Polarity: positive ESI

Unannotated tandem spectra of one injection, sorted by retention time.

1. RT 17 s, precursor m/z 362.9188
m/z,Relative intensity
226.9364,17
226.9515,100
227.9129,15
281.9012,15
294.9305,31
316.8822,21
332.9110,21
336.9030,16
336.9198,17
341.2580,19

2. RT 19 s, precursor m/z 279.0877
m/z,Relative intensity
195.9908,11
196.0058,11
196.0936,9
201.0460,100
206.9560,12
219.0583,48
220.0568,18
226.8972,9
236.0356,9
238.1640,10

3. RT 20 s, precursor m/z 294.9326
m/z,Relative intensity
219.9734,14
220.8808,19
222.1196,15
225.0540,15
226.9531,100
268.9582,16
270.9855,14
284.2346,16
293.0142,15
293.1505,15

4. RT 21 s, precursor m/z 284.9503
m/z,Relative intensity
196.9220,48
196.9452,100
199.0479,47
217.0837,52
219.0163,59
230.9318,48
239.9510,50
244.9061,48
246.9971,55
283.2058,55

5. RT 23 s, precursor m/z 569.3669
m/z,Relative intensity
226.9459,100
271.9540,19
345.1559,18
362.9247,62
366.9313,16
376.9224,18
424.8795,17
434.9200,18
436.8584,18
452.8510,19

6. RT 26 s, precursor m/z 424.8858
m/z,Relative intensity
220.9379,53
222.8917,16
226.9516,19
227.9453,21
239.1481,78
257.2589,17
288.9203,100
316.8878,17
331.9270,61
355.8767,21

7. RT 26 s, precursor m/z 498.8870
m/z,Relative intensity
226.9518,100
270.9459,7
283.1745,38
316.8702,7
362.8739,7
362.9292,8
384.8571,7
430.8423,21
431.8463,7
444.8777,7

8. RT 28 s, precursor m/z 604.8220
m/z,Relative intensity
198.9559,67
200.9561,40
218.9198,32
226.9549,100
404.8526,38
466.8750,36
478.8691,35
486.8111,31
536.8494,43
563.8567,31

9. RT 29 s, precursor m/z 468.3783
m/z,Relative intensity
226.9547,31
262.9202,62
283.1750,100
288.9207,30
294.8805,23
331.9100,35
332.8607,16
332.9599,22
352.9363,24
439.8936,21

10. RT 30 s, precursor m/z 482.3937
m/z,Relative intensity
195.1203,9
225.0770,8
226.9534,24
232.9203,12
283.1758,100
284.1757,33
288.9217,20
300.8892,12
368.9170,10
465.3755,12

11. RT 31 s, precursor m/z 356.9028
m/z,Relative intensity
203.1201,26
220.9399,91
232.9119,42
240.9788,29
242.9915,27
288.9167,100
298.8761,28
299.8667,26
304.3179,41
339.3427,40

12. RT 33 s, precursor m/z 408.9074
m/z,Relative intensity
195.1233,100
244.9013,13
266.9336,14
272.9442,32
274.8948,16
274.9968,12
277.9319,20
279.1502,13
312.9411,16
351.9005,18

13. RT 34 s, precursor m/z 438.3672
m/z,Relative intensity
226.9497,14
232.9098,21
239.1499,100
239.1852,11
262.9825,11
276.9740,11
300.8954,10
301.2079,14
322.8840,15
381.9361,13

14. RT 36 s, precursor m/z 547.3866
m/z,Relative intensity
211.0404,7
226.9536,24
246.9430,7
305.1375,100
306.1430,18
306.1557,17
323.1504,28
336.8057,16
350.9075,9
489.7980,10

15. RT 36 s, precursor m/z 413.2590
m/z,Relative intensity
194.9357,46
202.1765,41
220.9325,63
226.9522,100
230.0951,37
306.8681,35
332.9228,37
356.8937,49
391.6846,38
411.3078,37

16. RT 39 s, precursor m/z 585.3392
m/z,Relative intensity
226.9465,100
310.9792,33
365.1043,52
378.8790,38
382.9189,43
404.9176,33
446.9271,30
471.8045,30
488.8043,32
548.6494,36

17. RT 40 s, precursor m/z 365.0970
m/z,Relative intensity
203.0517,100
218.8765,26
220.8860,29
221.0446,20
236.8808,30
263.0128,19
336.8882,21
336.8924,26
336.9305,39
337.9311,20

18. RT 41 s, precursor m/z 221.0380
m/z,Relative intensity
195.0169,13
202.1064,100
202.1319,27
203.0721,13
203.1028,25
203.1790,19
204.0680,14
204.0877,11
219.1047,18
221.0372,14

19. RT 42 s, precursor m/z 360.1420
m/z,Relative intensity
198.0993,58
205.0669,100
206.0728,74
208.1103,16
271.0841,24
289.0851,17
325.1138,47
358.1504,16
358.1725,30
358.2100,25

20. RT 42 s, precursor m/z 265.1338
m/z,Relative intensity
205.0689,100
206.0737,19
229.1154,43
230.1019,30
230.1047,27
247.1182,13
247.1358,13
248.1131,95
248.1366,13
265.1367,13

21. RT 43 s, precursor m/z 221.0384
m/z,Relative intensity
201.1092,12
203.0796,100
203.0946,40
203.1011,29
203.1245,12
204.0899,23
205.0620,13
219.0798,13
219.1150,20
219.1913,35

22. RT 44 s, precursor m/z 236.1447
m/z,Relative intensity
199.1235,43
201.0863,70
203.0045,28
218.0899,100
218.1699,26
219.1138,28
221.0509,37
234.0899,37
234.1836,32
234.2234,37

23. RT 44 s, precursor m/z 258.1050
m/z,Relative intensity
197.0680,82
197.0812,79
199.0380,75
223.1342,57
227.0763,100
240.0980,82
241.0929,82
243.1262,58
256.0985,87
256.1381,82

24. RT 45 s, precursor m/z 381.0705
m/z,Relative intensity
195.1248,42
205.0677,100
214.9893,31
218.0103,16
226.8916,17
238.0987,22
248.9859,16
333.0479,71
337.9773,17
381.0736,23

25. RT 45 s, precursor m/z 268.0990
m/z,Relative intensity
196.1129,25
205.0686,26
207.0713,54
209.1042,50
222.0489,28
225.1218,36
240.1455,28
248.1135,63
257.0512,35
268.1007,100

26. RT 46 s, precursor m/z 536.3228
m/z,Relative intensity
221.0409,4
518.3240,100
518.3736,7
519.3286,28
520.3325,5
534.3283,4

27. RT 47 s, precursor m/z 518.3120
m/z,Relative intensity
205.0665,100
210.0510,19
289.0161,24
332.8511,21
335.2237,18
336.2273,21
405.0851,15
498.2535,40
516.2869,71
518.3061,62

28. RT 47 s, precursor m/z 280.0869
m/z,Relative intensity
201.0410,100
219.0524,92
219.0598,85
219.0752,13
219.2067,13
221.0173,97
221.0401,25
222.1127,14
237.1729,14
255.0249,22

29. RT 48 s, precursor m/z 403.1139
m/z,Relative intensity
205.0703,66
205.0735,51
220.1079,100
221.1105,21
249.0594,19
277.2134,24
289.0165,18
299.0630,18
329.0146,24
357.0225,21

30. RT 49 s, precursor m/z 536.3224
m/z,Relative intensity
220.1054,2
258.1139,3
518.3258,100
519.3306,25
520.3310,6
534.3179,30
